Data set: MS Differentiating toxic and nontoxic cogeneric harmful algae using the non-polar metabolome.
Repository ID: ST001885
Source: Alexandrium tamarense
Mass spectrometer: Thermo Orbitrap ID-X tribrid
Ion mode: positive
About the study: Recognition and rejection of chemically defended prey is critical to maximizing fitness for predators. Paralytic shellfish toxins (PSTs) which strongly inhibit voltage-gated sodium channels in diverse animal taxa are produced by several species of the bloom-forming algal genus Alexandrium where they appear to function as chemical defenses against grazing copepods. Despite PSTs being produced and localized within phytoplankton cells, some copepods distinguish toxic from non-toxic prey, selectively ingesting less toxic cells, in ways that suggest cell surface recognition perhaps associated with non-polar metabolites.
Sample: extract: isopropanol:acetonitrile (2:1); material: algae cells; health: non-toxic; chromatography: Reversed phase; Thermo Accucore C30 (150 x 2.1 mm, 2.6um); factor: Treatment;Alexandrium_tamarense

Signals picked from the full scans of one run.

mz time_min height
796.615 2.96 9.9e5
414.442 2.96 8.9e5
413.421 2.96 8.2e5
759.743 2.96 6.1e5
596.489 2.96 3.3e5
871.620 2.97 2.6e6
710.578 2.97 1.2e6
436.342 2.97 9.5e5
442.473 2.97 5.7e5
601.444 2.97 4.9e5
767.486 2.97 4.4e5
699.460 2.97 4.2e5
492.405 2.97 4.1e5
413.266 2.97 4.1e5
793.487 2.98 1.5e6
846.609 2.98 1.4e6
855.594 2.98 3.5e5
1233.661 2.98 3.4e5
720.541 2.99 2.2e6
1228.705 2.99 1.8e6
790.562 2.99 8.3e5
624.520 2.99 6.0e5
561.451 2.99 5.3e5
816.562 2.99 5.0e5
885.474 2.99 3.8e5
1006.698 3.00 3.1e6
706.719 3.00 1.3e6
852.599 3.00 9.9e5
1015.662 3.00 4.6e5
359.258 3.00 4.5e5
978.703 3.00 3.9e5
837.531 3.00 3.5e5
833.460 3.00 3.4e5
1611.984 3.01 2.7e6
732.541 3.01 2.2e6
574.468 3.01 2.1e6
762.531 3.01 1.8e6
633.452 3.01 1.8e6
839.542 3.01 1.2e6
1163.881 3.01 1.1e6
882.609 3.01 9.2e5
838.527 3.01 8.8e5
1651.021 3.01 8.5e5
884.603 3.01 7.2e5
896.625 3.01 7.2e5
795.504 3.01 6.0e5
331.227 3.01 5.4e5
577.446 3.01 4.7e5
780.518 3.01 4.5e5
682.525 3.01 4.5e5
800.531 3.01 4.1e5
884.556 3.01 4.1e5
982.698 3.01 3.8e5
712.515 3.01 3.6e5
771.589 3.02 2.8e6
1002.615 3.02 2.8e6
746.536 3.02 1.7e6
774.567 3.02 8.1e5
829.584 3.02 8.1e5
870.589 3.02 6.3e5
1751.053 3.02 6.2e5
824.531 3.03 2.2e6
752.589 3.03 1.5e6
662.499 3.03 6.3e5
621.473 3.03 5.2e5
861.480 3.03 4.8e5
915.631 3.03 4.3e5
828.599 3.04 1.8e6
854.542 3.04 1.3e6
796.573 3.04 8.6e5
508.556 3.04 6.9e5
675.479 3.04 3.5e5
744.520 3.05 7.4e5
324.326 3.05 4.5e5
666.552 3.06 2.3e6
756.493 3.06 2.0e6
871.591 3.06 4.2e5
829.487 3.06 3.7e5
726.588 3.06 2.4e6
740.604 3.06 2.4e6
661.465 3.06 2.1e6
978.615 3.06 1.5e6
830.509 3.06 1.2e6
839.600 3.06 1.1e6
879.161 3.06 7.9e5
894.173 3.06 7.7e5
772.551 3.06 7.1e5
751.491 3.06 6.3e5
961.510 3.06 5.3e5
909.680 3.06 4.7e5
639.483 3.06 3.9e5
895.188 3.06 3.9e5
419.316 3.07 6.7e5
793.486 3.08 1.0e6
1071.607 3.08 8.7e5
868.570 3.08 5.2e5
742.583 3.08 4.3e5
462.415 3.09 7.2e5
737.472 3.09 6.4e5
708.562 3.10 1.8e6
